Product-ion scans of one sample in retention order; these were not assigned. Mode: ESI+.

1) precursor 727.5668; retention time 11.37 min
top (>50%): 319.1768	727.5668 | high (15-50%): 685.4395 | mid (4-15%): 320.1821	349.1898	686.4425

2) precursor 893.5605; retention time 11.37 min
top (>50%): 539.2397 | high (15-50%): 540.2451	615.2563	893.5627 | mid (4-15%): 541.2469	583.2306	616.2636

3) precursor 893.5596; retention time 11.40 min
top (>50%): 539.2397 | high (15-50%): 540.2435	615.2589	893.5637 | mid (4-15%): 541.2446	616.2578

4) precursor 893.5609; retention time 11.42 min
top (>50%): 539.2396 | high (15-50%): 540.2432	615.2573	893.5605 | mid (4-15%): 541.2427	583.2239	616.2614

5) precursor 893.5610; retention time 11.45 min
top (>50%): 539.2400 | high (15-50%): 540.2426	615.2578	893.5629 | mid (4-15%): 541.2449	616.2615

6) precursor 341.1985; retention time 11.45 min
top (>50%): 341.1984 | mid (4-15%): 119.0559	154.1310	183.0406	204.0443	285.2062	339.1870	339.3378

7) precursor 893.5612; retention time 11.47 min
top (>50%): 539.2399 | high (15-50%): 540.2431	615.2575	893.5599 | mid (4-15%): 541.2440	616.2595

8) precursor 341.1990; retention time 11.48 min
top (>50%): 341.1973 | high (15-50%): 339.1802 | mid (4-15%): 97.0691	137.0285	179.0456	181.0634	253.1198	299.1842	339.1377

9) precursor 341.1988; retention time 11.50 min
top (>50%): 341.1971 | mid (4-15%): 107.0557	195.0788	203.0409	209.0604	339.1852	339.3358

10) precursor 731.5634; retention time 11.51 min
top (>50%): 349.1903	731.5658 | mid (4-15%): 135.0907	175.1257	196.0734	350.1908	383.3639	687.4540	728.5953	729.5963 | low (<4%): 381.3476

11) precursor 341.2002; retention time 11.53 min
top (>50%): 341.1981 | high (15-50%): 339.1842 | mid (4-15%): 95.0554	135.0898	296.3194

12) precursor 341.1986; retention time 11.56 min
top (>50%): 341.1987 | high (15-50%): 339.1833 | mid (4-15%): 163.1241	183.0441	210.0672	339.1446 | low (<4%): 325.1986	339.3404

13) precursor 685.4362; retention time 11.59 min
top (>50%): 685.4370 | mid (4-15%): 84.9921	181.1073	253.0853	255.1035	277.0913	289.1707	323.1380	355.1764	399.2059	682.5944	683.4354	683.5391	683.6110 | low (<4%): 209.0624	305.1216	325.1579	667.5721	682.5352

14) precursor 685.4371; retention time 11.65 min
top (>50%): 685.4374 | high (15-50%): 682.5970 | mid (4-15%): 90.9446	295.1435	355.1734	395.3566	683.4260	683.6158 | low (<4%): 84.9953	147.0928	235.1134	237.0888	289.1593	341.2014	357.1992	367.3258

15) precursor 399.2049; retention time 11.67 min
top (>50%): 399.2054 | mid (4-15%): 241.0630	331.1697	332.9936	338.1631	339.1841	355.1777	397.1905	397.2817

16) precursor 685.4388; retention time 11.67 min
top (>50%): 685.4377 | high (15-50%): 683.6055 | mid (4-15%): 84.9949	97.0703	355.1787	682.5914	683.3844 | low (<4%): 271.2301	317.1680	356.1900	367.3371	373.1930	379.2064	511.3769	683.5362

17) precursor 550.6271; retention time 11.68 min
top (>50%): 550.6265 | mid (4-15%): 296.3163 | low (<4%): 123.0136	179.0473	203.0825	253.0887	265.0912	279.1402	293.1579	297.3249	298.3307	309.1206	356.3778	451.3199	548.2267

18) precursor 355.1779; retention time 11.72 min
top (>50%): 355.1781 | mid (4-15%): 151.0864	218.0557	310.3340	353.1535

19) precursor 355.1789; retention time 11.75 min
top (>50%): 355.1765 | mid (4-15%): 121.0334	239.1092	286.1053	295.1386	353.1654

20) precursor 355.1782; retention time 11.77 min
top (>50%): 355.1778 | mid (4-15%): 90.9429	231.1162	289.1237	310.3423	353.1340	353.1650

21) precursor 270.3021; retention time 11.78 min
top (>50%): 270.3013 | high (15-50%): 186.2015	226.2344 | mid (4-15%): 83.0528	102.0981	184.1861	227.2372 | low (<4%): 97.0675	119.0559	268.1075	268.2470

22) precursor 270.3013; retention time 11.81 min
top (>50%): 270.3016 | high (15-50%): 186.2002	226.2348 | low (<4%): 83.0522	102.0968	159.0927	184.1850	187.2047	197.1112	227.2396

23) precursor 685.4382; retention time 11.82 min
top (>50%): 685.4390 | high (15-50%): 682.6004 | mid (4-15%): 83.0524	195.0420	235.0813	237.0951	315.1873	351.1340	355.1787	441.1922	683.3580	683.6042 | low (<4%): 84.9990	339.2445	682.3881

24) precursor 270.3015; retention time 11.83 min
top (>50%): 270.3011 | high (15-50%): 186.1997	226.2359 | mid (4-15%): 184.1843	187.2014 | low (<4%): 83.0505	146.0456	227.2401	254.2309	268.2489

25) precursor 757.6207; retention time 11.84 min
top (>50%): 375.2428	755.6096 | high (15-50%): 754.6285	755.4582 | mid (4-15%): 83.0515	97.0689	107.0576	109.0716	132.0734	145.0733	147.9878	161.1083	217.1033	223.0958	255.1919	331.1797	347.2044	363.2954	376.2509	377.2433	383.3680	410.3818	427.1975	430.2822	453.2411

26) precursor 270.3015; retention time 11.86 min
top (>50%): 270.3022 | high (15-50%): 186.2002 | mid (4-15%): 184.1844	226.2368	227.2345 | low (<4%): 102.0951	145.0780	185.1881	187.2030	254.2369	268.2570

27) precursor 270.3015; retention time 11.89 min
top (>50%): 270.3024 | high (15-50%): 186.2011 | mid (4-15%): 184.1826	226.2361	227.2386	268.2517 | low (<4%): 97.0685	156.1556	158.1666	254.2375

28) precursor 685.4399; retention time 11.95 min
top (>50%): 685.4380 | mid (4-15%): 95.0527	369.1858	619.5280	682.5972	683.6080 | low (<4%): 133.0739	181.0638	223.0794	255.1046	355.1888	373.1813	439.1867	615.3079	683.3396

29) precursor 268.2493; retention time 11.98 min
top (>50%): 186.2013	226.2351 | high (15-50%): 227.2389 | mid (4-15%): 83.0507	111.0816	137.0979	166.0596	228.1805

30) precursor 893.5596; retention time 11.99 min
top (>50%): 539.2405	893.5609 | high (15-50%): 540.2424	615.2587	616.2602 | mid (4-15%): 541.2466	583.2280	614.2527

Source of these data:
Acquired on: maXis
Sample: method: C18 reverse phase, ESI positive, maXis; run type: blank
Dataset: Sarcophyton coral samples from Palau
Keywords: Sarcophyton, cembrane, cembranoid, terpene, diterpene, Palau
Accession: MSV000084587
